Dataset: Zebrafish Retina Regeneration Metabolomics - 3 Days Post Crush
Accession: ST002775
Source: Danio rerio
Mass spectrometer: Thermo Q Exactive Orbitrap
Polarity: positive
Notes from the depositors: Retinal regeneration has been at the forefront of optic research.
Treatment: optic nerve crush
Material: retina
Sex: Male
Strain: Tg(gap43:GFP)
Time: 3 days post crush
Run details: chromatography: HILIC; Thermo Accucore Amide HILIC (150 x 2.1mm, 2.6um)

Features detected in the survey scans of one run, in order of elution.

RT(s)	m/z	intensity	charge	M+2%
298	152.061	4.9e5	1	47
298	509.246	4.0e5	-	-
298	132.105	3.5e5	-	-
298	263.139	2.7e5	-	-
298	87.092	2.2e5	-	-
298	152.061	1.8e5	-	-
299	244.083	6.6e5	1	-
299	253.128	6.1e5	1	-
299	268.104	5.5e5	1	-
299	209.092	3.6e5	-	-
299	270.154	3.0e5	-	-
299	231.080	2.4e5	-	-
299	302.207	1.8e5	-	-
299	586.164	1.5e5	2	-
300	138.122	3.3e6	-	-
300	276.180	2.5e6	1	-
300	308.117	3.5e5	-	-
300	229.108	3.2e5	-	-
300	444.618	2.9e5	2	-
300	346.233	2.6e5	-	-
300	344.084	2.1e5	-	-
300	364.190	1.9e5	-	-
300	182.048	1.5e5	-	-
301	605.146	4.9e5	-	-
301	257.074	4.0e5	-	-
301	117.139	3.4e5	-	-
301	207.098	2.5e5	-	-
301	248.160	2.3e5	-	-
301	89.108	2.2e5	-	-
301	307.078	2.0e5	-	-
301	611.154	2.0e5	-	-
301	366.187	1.8e5	-	-
301	273.048	1.6e5	-	-
301	368.619	1.5e5	-	-
302	203.103	8.2e5	1	-
302	225.134	4.1e5	-	-
302	120.066	3.8e5	-	-
302	114.055	2.3e5	-	-
302	126.066	1.8e5	-	-
302	90.055	1.8e5	-	-
302	258.108	1.6e5	-	-
302	313.121	1.5e5	-	-
303	240.109	1.4e6	1	-
303	559.162	9.3e5	-	-
303	262.091	3.4e5	-	-
303	208.144	1.9e5	-	-
303	346.222	1.7e5	-	-
303	214.101	1.6e5	-	-
304	295.122	2.7e6	1	-
304	174.058	1.2e6	-	-
304	172.144	1.1e6	-	-
304	385.183	8.2e5	-	-
304	146.980	7.6e5	-	-
304	191.129	4.1e5	-	-
304	134.081	3.1e5	-	-
304	261.101	2.2e5	-	-
304	438.189	1.8e5	-	-
305	230.125	3.2e6	1	-
305	299.146	2.5e6	1	-
305	150.112	1.8e6	1	12
305	144.982	1.4e6	-	-
305	91.114	1.2e6	-	-
305	210.062	1.0e6	-	-
305	131.118	9.9e5	-	-
305	116.071	6.1e5	-	-
305	194.067	5.1e5	-	-
305	153.041	4.7e5	-	-
305	285.083	4.6e5	-	-
305	125.986	3.3e5	-	-
305	216.171	3.0e5	-	-
305	255.085	2.8e5	-	-
305	529.151	2.7e5	-	-
305	338.040	2.4e5	-	-
305	161.128	2.3e5	-	-
305	249.127	2.1e5	-	-
305	200.085	2.1e5	-	-
305	135.003	1.6e5	-	-
306	114.066	2.6e6	-	-
306	167.081	1.8e6	1	-
306	228.145	1.8e6	1	-
306	298.052	5.9e5	-	-
306	122.081	4.6e5	-	-
306	103.956	2.4e5	-	-
306	231.134	2.3e5	-	-
306	121.966	2.2e5	-	-
306	210.143	1.7e5	-	-
306	198.062	1.6e5	-	-
307	215.093	5.6e5	-	-
307	307.065	4.4e5	-	-
307	273.171	4.1e5	-	-
307	184.144	3.8e5	-	-
307	277.068	2.6e5	-	-
307	155.118	2.6e5	-	-
307	247.057	2.0e5	-	-
307	188.128	1.7e5	-	-
307	160.108	1.6e5	-	-
307	170.081	1.6e5	-	-
307	183.079	1.6e5	-	-
308	391.203	1.4e6	1	-
308	205.086	3.9e5	-	-
308	345.144	3.3e5	-	-
308	328.093	3.1e5	-	-
308	167.154	1.8e5	-	-
309	279.127	1.9e6	1	-
309	174.039	8.1e5	-	-
309	158.063	6.2e5	-	-
309	281.149	6.1e5	-	-
309	269.088	5.9e5	-	-
309	306.112	5.7e5	-	-
309	331.194	5.4e5	-	-
309	167.068	5.2e5	-	-
309	197.140	4.1e5	-	-
309	291.070	3.7e5	-	-
309	77.039	3.3e5	-	-
309	133.061	3.1e5	-	-
309	291.047	2.8e5	-	-
309	501.239	2.7e5	-	-
309	263.136	2.5e5	-	-
309	472.280	2.5e5	-	-
309	313.029	2.4e5	-	-
309	386.106	2.3e5	-	-
309	239.128	2.2e5	-	-
309	193.143	2.2e5	-	-
309	364.125	2.1e5	-	-
309	449.295	1.8e5	-	-
309	307.044	1.6e5	-	-
311	74.087	2.6e6	-	-
311	212.078	1.3e6	-	-
311	136.115	1.0e6	-	-
311	276.134	7.8e5	-	-
311	313.183	6.0e5	-	-
311	121.096	5.2e5	-	-
311	275.088	4.3e5	-	-
311	216.099	3.8e5	-	-
311	262.166	3.7e5	-	-
311	306.145	3.6e5	-	-
311	234.060	3.5e5	-	-
311	180.052	3.3e5	-	-
311	136.105	2.1e5	-	-
311	120.112	2.1e5	-	-
311	69.071	1.9e5	-	-
311	176.103	1.8e5	-	-
311	329.156	1.8e5	-	-
311	602.377	1.7e5	-	-
311	206.067	1.6e5	-	-
312	156.077	1.4e6	1	-
312	450.298	1.2e6	-	-
312	465.263	8.2e5	1	-
312	87.100	5.1e5	-	-
312	359.189	4.8e5	-	-
312	323.146	3.5e5	-	-
312	487.244	2.8e5	-	-
312	331.156	2.5e5	-	-
312	179.148	2.4e5	-	-
312	123.092	2.3e5	-	-
312	494.262	2.1e5	-	-
312	353.176	2.0e5	-	-
312	225.087	1.9e5	-	-
312	353.138	1.9e5	-	-
312	175.119	1.8e5	-	-
312	444.278	1.7e5	-	-
313	206.046	2.2e6	-	-
313	138.139	9.9e5	-	-
313	228.028	8.0e5	-	-
313	91.116	6.6e5	-	-
313	273.073	5.9e5	-	-
313	354.210	3.5e5	-	-
313	91.116	3.3e5	-	-
313	261.146	3.2e5	-	-
313	91.123	3.0e5	-	-
313	247.079	2.9e5	-	-
313	160.104	2.8e5	-	-
313	166.053	2.6e5	-	-
313	87.723	1.8e5	-	-
313	73.047	1.7e5	-	-
313	91.105	1.7e5	-	-
313	91.102	1.6e5	-	-
314	184.064	3.0e6	-	-
314	321.178	1.6e6	-	-
314	168.065	4.0e5	-	-
314	126.055	2.8e5	-	-
314	356.158	1.7e5	-	-
314	312.112	1.7e5	-	-
315	138.125	3.2e6	-	-
315	186.112	3.1e6	1	-
315	182.086	2.2e6	-	-
315	222.097	2.2e6	1	-
315	186.076	1.2e6	-	-
315	229.155	9.5e5	1	-
315	260.053	7.2e5	-	-
315	128.071	6.8e5	-	-
315	359.212	5.3e5	-	-
315	181.139	5.2e5	-	-
315	172.152	1.6e5	-	-
316	333.161	2.8e6	-	-
316	234.002	1.8e6	-	-
316	196.046	1.3e6	-	-
316	237.123	1.2e6	-	-
316	130.086	5.3e5	-	-
316	240.010	4.7e5	-	-
316	214.089	1.8e5	-	-
317	325.132	2.3e6	-	-
317	177.113	1.5e6	-	-
317	204.069	1.1e6	-	-
317	106.087	1.1e6	-	-
317	209.102	7.0e5	-	-
317	222.074	3.9e5	-	-
317	195.123	3.2e5	-	-
318	145.047	1.5e6	1	39
318	159.113	9.3e5	-	-
318	112.022	5.0e5	-	-
318	107.048	3.8e5	-	-
318	141.138	3.5e5	-	-
318	211.096	2.9e5	-	-
318	143.154	1.8e5	-	-
318	233.175	1.6e5	-	-
318	87.725	1.6e5	-	-
319	81.045	1.8e6	-	-
319	163.098	1.4e6	-	-
319	214.034	9.5e5	-	-
319	140.082	8.4e5	-	-
319	113.030	8.1e5	-	-
319	80.050	7.5e5	-	-
319	126.037	6.1e5	-	-
319	87.724	5.0e5	-	-
319	789.532	3.7e5	-	-
319	789.506	2.9e5	-	-
319	87.721	2.8e5	-	-
319	87.722	2.6e5	-	-
319	113.029	1.9e5	-	-
319	113.800	1.7e5	-	-
319	197.209	1.5e5	-	-
320	122.074	2.6e6	-	-
320	166.951	2.3e6	-	-
320	334.873	6.8e5	-	-
320	122.075	5.8e5	-	-
320	267.127	4.9e5	-	-
320	74.061	3.0e5	-	-
320	168.077	2.8e5	-	-
320	247.227	2.3e5	-	-
320	270.315	2.2e5	-	-
320	87.726	1.7e5	-	-
320	121.086	1.6e5	-	-
321	259.166	1.3e6	-	-
321	323.225	7.5e5	-	-
321	104.053	3.4e5	-	-
321	235.169	1.8e5	-	-
322	124.923	2.7e6	-	-
322	150.058	2.5e6	1	-
322	133.032	6.0e5	-	-
323	155.075	3.8e5	-	-
323	86.909	1.5e5	-	-
324	542.731	1.8e6	1	49
324	458.770	1.4e6	-	-
324	460.768	5.9e5	-	-
324	626.692	4.8e5	1	59
324	225.970	3.4e5	-	-
324	878.576	2.7e5	1	96
324	796.613	2.6e5	-	-
324	248.150	2.4e5	-	-
324	320.075	2.0e5	-	-
324	282.120	1.9e5	-	-
324	313.214	1.6e5	-	-
325	292.845	2.2e6	1	11
325	255.063	1.1e6	-	-
325	209.170	7.4e5	-	-
325	243.099	5.3e5	1	8
325	350.122	2.2e5	-	-
325	964.535	1.9e5	-	-
325	299.198	1.7e5	-	-
325	126.921	1.6e5	-	-
326	138.102	1.6e6	-	-
326	158.118	7.3e5	1	-
326	374.808	4.9e5	-	-
326	710.654	3.8e5	1	71
326	173.057	3.6e5	-	-
326	196.073	2.8e5	-	-
326	291.850	2.1e5	-	-
326	546.727	1.9e5	-	-
326	376.806	1.8e5	-	-
327	794.615	3.5e5	-	-
328	255.097	2.1e6	-	-
328	123.055	1.6e6	-	-
328	115.087	1.5e6	1	-
328	153.042	6.7e5	1	7
328	152.118	4.8e5	1	-
329	109.076	1.7e6	1	-
329	160.108	3.6e5	-	-
329	160.097	1.8e5	-	-
330	134.081	9.1e5	1	38
330	139.100	6.5e5	-	-
330	152.022	2.0e5	-	-
331	293.053	2.0e6	1	7
331	79.022	1.8e6	-	-
331	182.081	1.7e6	1	-
331	171.005	6.8e5	-	-
331	165.055	4.5e5	-	-
331	181.145	2.8e5	-	-
332	281.106	2.7e6	1	5
332	274.131	1.3e6	1	-
332	161.011	6.1e5	-	-
332	133.050	5.5e5	-	-
332	256.094	3.6e5	-	-
332	318.191	2.7e5	-	-
332	124.052	2.4e5	-	-
332	425.915	2.3e5	-	-
334	257.993	6.9e5	1	16
334	140.038	3.2e5	-	-
334	442.796	1.9e5	-	-
334	195.113	1.8e5	-	-
334	526.757	1.8e5	-	-
335	144.102	2.4e6	-	-
335	276.180	9.5e5	1	-
335	274.873	7.3e5	-	-
335	204.134	5.9e5	1	-
335	188.139	5.5e5	-	-
335	115.123	5.2e5	1	-
335	211.155	3.8e5	-	-
335	214.130	2.2e5	-	-
335	276.871	1.6e5	-	-
336	318.899	2.8e5	-	-
336	190.912	2.2e5	-	-
336	206.113	1.7e5	-	-
337	112.896	3.3e5	-	-
337	103.087	3.2e5	-	-
337	86.061	3.1e5	-	-
337	152.071	3.0e5	-	-
337	231.145	2.8e5	-	-
337	157.097	2.2e5	-	-
337	258.899	2.1e5	-	-
337	242.019	1.6e5	-	-
338	162.076	8.5e5	-	-
338	295.122	5.0e5	-	-
338	183.124	4.5e5	-	-
338	198.124	4.3e5	-	-
338	302.925	2.2e5	-	-
338	222.014	1.7e5	-	-
339	150.977	9.4e5	-	-
339	122.081	5.3e5	-	-
339	249.037	3.6e5	-	-
339	182.058	3.2e5	-	-
339	106.087	3.2e5	-	-
339	125.986	2.2e5	-	-
339	137.069	1.6e5	-	-
340	119.089	1.4e6	-	-
340	323.057	9.1e5	-	-
340	285.101	5.3e5	-	-
340	163.061	5.2e5	-	-
340	156.077	2.6e5	-	-
340	181.139	1.5e5	-	-
341	307.083	2.4e6	-	-
341	166.084	1.3e6	-	-
341	90.977	1.3e6	-	-
341	154.084	1.0e6	-	-
341	244.079	9.4e5	-	-
341	233.063	7.0e5	-	-
341	90.092	3.6e5	-	-
341	160.108	2.4e5	-	-
341	332.956	2.3e5	-	-
342	128.018	2.6e6	-	-
342	244.111	9.7e5	-	-
342	266.093	5.9e5	-	-
342	349.986	5.2e5	-	-
342	182.190	4.3e5	-	-
342	168.074	2.1e5	-	-
343	270.977	6.8e5	-	-
343	173.081	4.4e5	-	-
343	176.139	4.1e5	-	-
343	140.084	2.8e5	-	-
343	400.943	1.9e5	-	-
344	263.171	3.5e6	1	-
344	355.052	2.4e6	1	-
344	108.012	1.5e6	-	-
344	74.097	1.3e6	-	-
344	325.134	1.2e6	-	-
344	404.143	8.0e5	-	-
344	344.030	4.4e5	-	-
344	502.048	4.1e5	-	-
344	701.934	3.9e5	-	-
344	96.079	3.5e5	-	-
344	789.533	3.3e5	-	-
345	287.065	3.4e6	-	-
345	87.045	1.7e6	-	-
345	208.056	1.2e6	-	-
345	423.039	9.3e5	-	-
345	434.061	8.2e5	-	-
345	377.034	4.1e5	-	-
345	276.043	3.9e5	-	-
345	87.724	3.5e5	-	-
345	570.036	2.9e5	-	-
345	707.445	2.6e5	-	-
345	289.060	2.5e5	-	-
345	87.724	2.2e5	-	-
345	73.089	2.0e5	-	-
346	86.061	2.7e6	-	-
346	72.081	1.1e6	-	-
346	814.937	1.1e6	-	-
346	724.906	7.6e5	-	-
346	298.025	5.2e5	-	-
346	871.902	4.8e5	-	-
